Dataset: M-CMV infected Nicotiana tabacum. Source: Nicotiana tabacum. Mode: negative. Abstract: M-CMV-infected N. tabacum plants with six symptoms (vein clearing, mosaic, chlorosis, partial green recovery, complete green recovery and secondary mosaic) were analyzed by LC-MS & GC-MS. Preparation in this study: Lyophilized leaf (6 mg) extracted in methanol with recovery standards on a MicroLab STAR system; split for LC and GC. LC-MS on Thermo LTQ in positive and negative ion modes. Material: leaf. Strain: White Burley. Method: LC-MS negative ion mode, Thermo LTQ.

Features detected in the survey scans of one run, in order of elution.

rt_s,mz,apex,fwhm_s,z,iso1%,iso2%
302,96.2,1.1e3,10,-,-,-
302,456.6,9.8e2,11,-,-,-
302,469.4,9.5e2,5,1,45,-
302,814.7,7.6e2,7,-,-,-
302,434.2,7.4e2,3,-,-,-
302,655.5,6.9e2,10,-,-,-
303,384.9,4.0e3,3,-,-,-
303,491.5,3.4e3,3,1,36,23
303,359.3,3.0e3,3,1,19,-
303,235.2,2.7e3,2,-,-,-
303,421.1,2.6e3,3,1,35,-
303,432.1,2.2e3,2,-,-,-
303,474.7,2.1e3,2,-,-,-
303,675.3,1.3e3,3,-,-,-
303,606.4,1.1e3,2,-,-,-
303,378.5,1.1e3,5,-,-,-
303,330.3,1.0e3,2,-,-,-
303,817.4,9.7e2,5,-,-,-
303,550.4,7.2e2,15,-,-,-
303,110.1,7.1e2,22,-,-,-
303,462.4,6.5e2,8,-,-,-
303,842.7,6.1e2,3,-,-,-
303,223.2,4.5e3,2,1,25,-
303,285.2,3.7e3,2,-,-,-
303,451.3,3.3e3,2,-,-,-
303,305.3,2.4e3,2,-,-,-
303,631.4,1.5e3,4,1,63,-
303,287.3,1.2e3,7,-,-,-
303,674.7,1.1e3,8,-,-,-
303,548.5,8.3e2,5,-,-,-
303,608.7,6.0e2,4,-,-,-
304,280.3,2.4e3,2,-,-,-
304,298.4,2.0e3,3,-,-,-
304,568.5,8.5e2,15,-,-,-
304,350.6,7.6e2,5,-,-,-
304,691.2,6.3e2,5,-,-,-
304,229.0,3.2e3,34,-,-,-
304,109.0,2.7e3,154,-,-,-
304,377.3,1.5e3,10,-,-,-
304,394.5,1.3e3,6,-,-,-
304,412.5,8.6e2,10,-,-,-
304,441.3,8.1e2,17,-,-,-
304,594.2,7.7e2,5,-,-,-
304,597.5,7.6e2,9,-,-,-
304,467.4,7.0e2,9,-,-,-
305,419.3,4.7e3,2,1,27,-
305,635.1,2.7e3,2,-,-,-
305,551.2,2.2e3,2,-,-,-
305,160.4,2.1e3,9,-,-,-
305,178.3,2.0e3,5,-,-,-
305,707.5,1.8e3,4,1,47,-
305,247.1,8.7e2,7,-,-,-
305,289.3,8.4e2,4,-,-,-
305,789.4,7.3e2,4,-,-,-
305,592.5,7.1e2,4,-,-,-
305,804.4,7.0e2,5,-,-,-
305,258.2,6.7e2,3,-,-,-
305,705.6,6.0e2,9,-,-,-
305,871.1,6.0e2,5,-,-,-
305,483.3,5.0e3,3,1,37,-
305,144.3,3.3e3,18,-,-,-
305,267.3,2.4e3,4,-,-,-
305,482.4,1.5e3,3,-,-,-
305,627.4,1.5e3,12,1,58,-
305,268.3,1.1e3,5,-,-,-
305,700.2,1.1e3,8,-,-,-
305,266.5,9.3e2,9,-,-,-
305,737.3,7.6e2,6,-,-,-
305,609.3,7.5e2,8,-,-,-
305,755.5,7.3e2,4,-,-,-
305,797.6,6.5e2,5,-,-,-
305,721.3,6.2e2,5,-,-,-
305,477.3,6.1e2,2,-,-,-
306,335.3,2.4e3,4,-,-,-
306,651.5,2.2e3,5,-,-,-
306,514.3,1.9e3,3,1,37,-
306,473.4,1.7e3,2,-,-,-
306,364.6,1.4e3,4,-,-,-
306,580.3,1.3e3,3,-,-,-
306,698.1,1.3e3,7,-,-,-
306,408.5,1.2e3,5,-,-,-
306,656.5,7.8e2,2,-,-,-
306,816.4,7.5e2,3,-,-,-
306,872.8,6.7e2,7,-,-,-
306,455.4,6.5e2,14,-,-,-
306,639.7,6.3e2,4,-,-,-
306,580.5,2.7e3,5,-,-,-
306,433.4,2.0e3,2,-,-,-
306,593.2,2.0e3,5,-,-,-
306,481.4,2.0e3,4,-,-,-
306,792.6,1.9e3,4,-,-,-
306,626.5,1.6e3,2,-,-,-
306,336.4,1.2e3,15,-,-,-
306,459.4,1.0e3,3,-,-,-
306,753.5,9.4e2,7,-,-,-
306,610.7,9.2e2,8,-,-,-
306,286.6,9.1e2,4,-,-,-
306,500.4,6.5e2,2,-,-,-
306,740.9,6.2e2,5,-,-,-
307,341.4,2.7e3,5,-,-,-
307,691.6,2.2e3,4,-,-,-
307,349.3,1.1e3,12,-,-,-
307,650.5,9.8e2,10,-,-,-
307,681.2,9.7e2,8,-,-,-
307,546.4,9.3e2,7,-,-,-
307,731.5,7.9e2,7,-,-,-
307,210.2,7.8e2,13,-,-,-
307,859.8,6.8e2,7,-,-,-
307,509.3,6.1e2,7,-,-,-
307,532.3,6.0e2,3,-,-,-
307,322.3,4.4e3,2,-,-,-
307,645.5,4.3e3,4,-,-,-
307,621.2,3.7e3,2,-,-,-
307,803.8,2.5e3,2,-,-,-
307,623.4,1.1e3,4,-,-,-
307,384.3,1.1e3,8,-,-,-
307,758.4,8.5e2,5,-,-,-
307,567.4,7.9e2,8,-,-,-
307,744.8,6.9e2,2,-,-,-
308,791.5,2.5e3,4,-,-,-
308,237.2,1.9e3,2,-,-,-
308,529.4,1.6e3,2,-,-,-
308,583.5,1.5e3,2,1,58,-
308,316.3,1.5e3,2,-,-,-
308,374.4,1.3e3,2,-,-,-
308,709.5,1.2e3,3,-,-,-
308,212.5,1.2e3,2,-,-,-
308,442.5,1.2e3,4,-,-,-
308,428.3,9.2e2,3,-,-,-
308,712.4,9.2e2,6,-,-,-
308,587.0,7.2e2,5,-,-,-
308,644.6,7.2e2,7,-,-,-
308,547.4,6.7e2,11,-,-,-
308,648.5,6.7e2,11,-,-,-
308,949.2,6.4e2,3,-,-,-
308,353.3,2.5e3,2,-,-,-
308,463.4,1.6e3,4,-,-,-
308,205.2,1.3e3,9,-,-,-
308,498.6,8.1e2,5,-,-,-
308,699.2,2.9e3,2,-,-,-
308,649.5,2.7e3,3,-,-,-
308,619.2,2.5e3,2,1,56,-
308,254.6,2.4e3,2,-,-,-
308,562.5,7.8e2,6,-,-,-
308,457.4,7.7e2,12,-,-,-
309,271.4,4.6e3,2,1,23,-
309,288.2,3.7e3,1,-,-,-
309,342.4,2.3e3,2,-,-,-
309,368.4,1.0e3,8,-,-,-
309,625.5,8.9e2,16,-,-,-
309,603.4,8.4e2,15,-,-,-
309,240.2,7.8e2,10,-,-,-
309,427.3,7.8e2,6,-,-,-
309,382.6,6.9e2,3,-,-,-
309,249.2,4.4e3,2,-,-,-
309,624.5,1.3e3,4,-,-,-
309,628.5,1.0e3,6,-,-,-
309,669.6,9.4e2,9,-,-,-
309,330.2,7.6e2,5,-,-,-
309,508.8,7.3e2,5,-,-,-
309,320.3,7.3e2,3,-,-,-
309,224.2,6.0e2,3,-,-,-
310,443.2,2.0e3,3,-,-,-
310,273.2,1.4e3,5,-,-,-
310,519.4,1.3e3,4,1,52,-
310,614.5,1.1e3,2,-,-,-
310,643.6,1.0e3,4,-,-,-
310,482.7,9.8e2,9,-,-,-
310,479.3,9.6e2,6,-,-,-
310,856.5,7.8e2,7,-,-,-
310,485.5,3.0e3,3,1,37,-
310,381.4,1.9e3,8,-,-,-
310,530.5,1.4e3,5,-,-,-
310,548.5,1.0e3,2,-,-,-
310,489.5,7.7e2,4,-,-,-
310,659.8,7.4e2,2,-,-,-
311,698.4,1.5e3,5,-,-,-
311,490.5,1.2e3,4,-,-,-
311,491.4,7.5e2,5,-,-,-
311,533.4,6.1e2,12,-,-,-
311,627.5,1.3e3,9,-,-,-
311,523.5,1.3e3,6,-,-,-
311,268.6,1.2e3,4,-,-,-
311,358.5,1.1e3,6,-,-,-
311,501.5,9.9e2,12,-,-,-
311,374.4,8.7e2,5,-,-,-
311,245.1,8.6e2,36,-,-,-
311,857.7,7.9e2,7,-,-,-
311,861.6,7.6e2,7,-,-,-
312,264.4,4.3e3,3,-,-,-
312,318.6,3.7e3,13,-,-,-
312,290.3,3.4e3,2,-,-,-
312,400.5,1.9e3,8,-,-,-
312,859.5,1.1e3,3,-,-,-
312,527.6,9.6e2,6,-,-,-
312,752.6,8.0e2,5,-,-,-
312,389.3,7.8e2,13,-,-,-
312,471.4,7.7e2,17,-,-,-
312,847.0,7.0e2,5,-,-,-
312,791.7,6.6e2,2,-,-,-
312,650.8,6.3e2,2,-,-,-
312,691.4,3.4e3,2,1,51,-
312,383.2,2.4e3,2,-,-,-
312,921.5,2.4e3,2,-,-,-
312,671.3,1.9e3,3,-,-,-
312,363.2,1.6e3,8,-,-,-
312,460.4,1.5e3,2,-,-,-
312,727.5,1.5e3,4,-,-,-
312,423.3,1.2e3,14,-,-,-
312,746.7,1.2e3,11,-,-,-
312,581.5,1.1e3,3,-,-,-
312,653.5,1.1e3,7,-,-,-
312,372.4,1.0e3,2,-,-,-
312,306.5,1.0e3,4,-,-,-
312,509.4,1.0e3,5,-,-,-
312,378.4,9.4e2,11,-,-,-
312,708.4,8.3e2,4,-,-,-
312,524.6,7.7e2,4,-,-,-
312,641.7,7.1e2,4,-,-,-
312,547.5,6.9e2,2,-,-,-
312,720.8,6.0e2,3,-,-,-
313,579.2,3.8e3,2,-,-,-
313,934.8,2.8e3,6,-,-,-
313,387.4,1.9e3,2,-,-,-
313,489.3,1.8e3,1,-,-,-
313,458.9,1.7e3,2,-,-,-
313,757.0,1.6e3,3,-,-,-
313,855.4,1.3e3,4,-,-,-
313,943.5,1.1e3,4,-,-,-
313,450.6,1.1e3,14,-,-,-
313,887.2,1.0e3,5,-,-,-
313,797.7,9.9e2,6,-,-,-
313,497.4,9.3e2,7,-,-,-
313,912.8,4.9e3,3,-,-,-
313,451.4,3.9e3,2,1,25,-
313,395.5,3.4e3,4,-,-,-
313,369.4,1.5e3,9,-,-,-
313,549.4,1.1e3,4,1,51,-
313,455.6,1.1e3,4,-,-,-
313,565.3,8.6e2,6,-,-,-
313,815.7,7.7e2,6,-,-,-
313,442.8,7.7e2,4,-,-,-
313,748.4,6.5e2,8,-,-,-
314,221.3,2.6e3,2,-,-,-
314,683.5,2.1e3,10,-,-,-
314,464.5,2.0e3,6,-,-,-
314,629.5,1.9e3,4,1,54,-
314,270.4,1.8e3,13,-,-,-
314,686.5,1.1e3,4,-,-,-
314,487.4,3.8e3,2,1,39,-
314,684.7,2.8e3,2,-,-,-
314,254.5,2.4e3,4,-,-,-
314,537.3,2.1e3,4,-,-,-
314,399.3,1.6e3,6,-,-,-
314,427.6,1.2e3,5,-,-,-
314,245.1,6.6e2,4,-,-,-
315,551.2,4.2e3,2,-,-,-
315,683.8,3.1e3,4,-,-,-
315,657.3,2.4e3,2,1,43,-
315,643.3,1.6e3,2,-,-,-
315,274.3,1.4e3,5,-,-,-
315,690.6,1.2e3,10,-,-,-
315,553.3,9.5e2,9,-,-,-
315,762.8,7.4e2,3,-,-,-
315,704.2,6.8e2,2,-,-,-
315,679.4,6.8e2,3,-,-,-
315,466.4,6.7e2,3,-,-,-
315,174.2,6.7e2,5,-,-,-
315,918.6,1.0e3,4,-,-,-
315,126.1,9.9e2,17,-,-,-
316,651.5,3.6e3,4,-,-,-
316,384.6,1.9e3,4,-,-,-
316,529.3,1.6e3,3,-,-,-
316,688.7,1.6e3,2,-,-,-
316,411.4,1.4e3,6,-,-,-
316,402.3,1.3e3,10,-,-,-
316,465.4,1.3e3,10,-,-,-
316,388.5,1.2e3,4,-,-,-
316,323.3,4.4e3,7,1,29,-
316,624.9,1.9e3,3,-,-,-
316,813.7,1.7e3,12,-,-,-
316,562.7,1.4e3,2,1,45,-
316,372.4,1.0e3,5,-,-,-
316,391.3,9.9e2,12,-,-,-
316,761.9,9.8e2,4,-,-,-
316,421.4,8.6e2,4,-,-,-
316,86.3,7.5e2,5,-,-,-
317,655.5,1.9e3,2,-,-,-
317,340.3,1.3e3,3,-,-,-
317,766.8,1.2e3,3,-,-,-
317,287.4,1.1e3,8,-,-,-
317,469.5,1.1e3,11,-,-,-
317,643.7,6.1e2,3,-,-,-
317,243.3,3.6e3,4,-,-,-
317,360.2,2.9e3,2,-,-,-
317,725.7,2.8e3,2,-,-,-
317,381.1,2.7e3,2,-,-,-
317,873.4,1.9e3,7,-,-,-
317,628.6,1.6e3,5,-,-,-
317,669.0,1.4e3,2,-,-,-
317,350.3,1.3e3,4,-,-,-
317,244.3,1.3e3,3,-,-,-
317,888.3,9.0e2,4,-,-,-
318,973.4,4.6e3,2,1,51,-
318,233.3,3.9e3,3,-,-,-
318,365.4,3.3e3,2,-,-,-
318,178.5,3.3e3,3,-,-,-
318,960.7,2.5e3,2,1,52,-
318,943.5,2.0e3,3,-,-,-
318,366.4,2.0e3,4,-,-,-
318,628.1,1.9e3,4,-,-,-
318,611.4,1.5e3,2,-,-,-
318,683.2,1.4e3,4,-,-,-
318,931.7,1.3e3,6,-,-,-
318,612.6,1.2e3,4,-,-,-
318,631.7,1.2e3,4,-,-,-
318,862.4,7.6e2,6,-,-,-
318,108.1,7.0e2,5,-,-,-
318,901.3,5.0e3,3,1,63,-
318,250.4,4.8e3,5,-,-,-
318,681.1,4.4e3,1,1,36,-
318,900.5,4.2e3,3,-,-,-
318,225.2,3.9e3,4,-,-,-
318,358.4,2.1e3,6,-,-,-
318,972.8,1.9e3,3,-,-,-
318,627.2,1.6e3,4,-,-,-
318,694.9,1.4e3,5,-,-,-
318,525.5,1.1e3,5,-,-,-
318,486.5,7.8e2,2,-,-,-
319,398.5,4.6e3,2,-,-,-
319,352.4,4.5e3,2,-,-,-
319,239.3,3.7e3,2,-,-,-
319,674.6,3.5e3,3,-,-,-
319,673.5,3.1e3,3,-,-,-
319,237.4,2.1e3,2,-,-,-
319,672.5,1.4e3,4,-,-,-
319,804.8,1.3e3,8,-,-,-
319,439.4,1.2e3,5,-,-,-
319,771.0,1.1e3,4,-,-,-
319,768.7,9.4e2,7,-,-,-
319,208.2,7.9e2,7,-,-,-
319,259.2,3.7e3,2,-,-,-
319,427.0,3.5e3,3,-,-,-
319,292.4,2.1e3,5,-,-,-
319,573.4,1.9e3,3,-,-,-
319,697.5,1.7e3,7,-,-,-
319,382.6,1.4e3,5,-,-,-
319,629.5,1.3e3,6,-,-,-
319,858.6,9.1e2,2,-,-,-
320,291.3,4.8e3,4,-,-,-
320,428.4,2.6e3,3,-,-,-
320,384.9,2.1e3,3,-,-,-
320,414.4,1.5e3,4,-,-,-
320,679.7,1.4e3,3,-,-,-
320,85.0,1.2e3,16,-,-,-
320,857.5,9.9e2,2,-,-,-
320,953.6,8.5e2,10,-,-,-
320,835.7,4.4e3,14,-,-,-
320,845.7,2.8e3,4,1,76,-
320,793.7,1.6e3,3,1,69,-
320,282.4,1.5e3,14,-,-,-
320,693.6,1.4e3,20,-,-,-
320,392.5,1.4e3,24,-,-,-
320,479.5,7.4e2,3,-,-,-
320,703.5,6.1e2,3,-,-,-
321,263.4,3.4e3,2,-,-,-
321,805.5,3.0e3,8,-,-,-
321,453.5,1.3e3,14,-,-,-
321,665.8,1.1e3,5,-,-,-
321,988.7,5.0e3,1,1,47,-
321,371.5,3.2e3,3,-,-,-
321,604.6,3.1e3,2,-,-,-
321,106.2,2.3e3,12,-,-,-
321,758.5,1.9e3,3,-,-,-
321,668.4,1.8e3,6,1,48,-
321,246.2,6.8e2,3,-,-,-
322,614.5,4.2e3,3,-,-,-
322,756.8,3.6e3,4,1,43,-
322,959.3,2.6e3,3,-,-,-
322,474.6,2.3e3,2,-,-,-
322,413.2,2.2e3,11,-,-,-
322,458.5,2.1e3,3,-,-,-
322,411.5,2.0e3,3,-,-,-
322,746.5,1.7e3,5,-,-,-
322,369.4,1.6e3,5,-,-,-
322,803.6,1.6e3,10,-,-,-
322,389.2,1.5e3,6,-,-,-
322,394.3,1.2e3,13,-,-,-
322,286.5,1.2e3,5,-,-,-
322,748.6,1.2e3,4,-,-,-
322,965.6,1.2e3,3,-,-,-
322,491.4,1.2e3,5,-,-,-
322,639.3,1.1e3,3,-,-,-
322,599.4,1.1e3,2,-,-,-
322,689.9,1.1e3,6,-,-,-
322,695.6,1.1e3,4,-,-,-
322,815.8,9.7e2,2,-,-,-
322,203.2,9.3e2,2,-,-,-
322,680.4,6.3e2,2,-,-,-
322,641.7,3.7e3,4,-,-,-
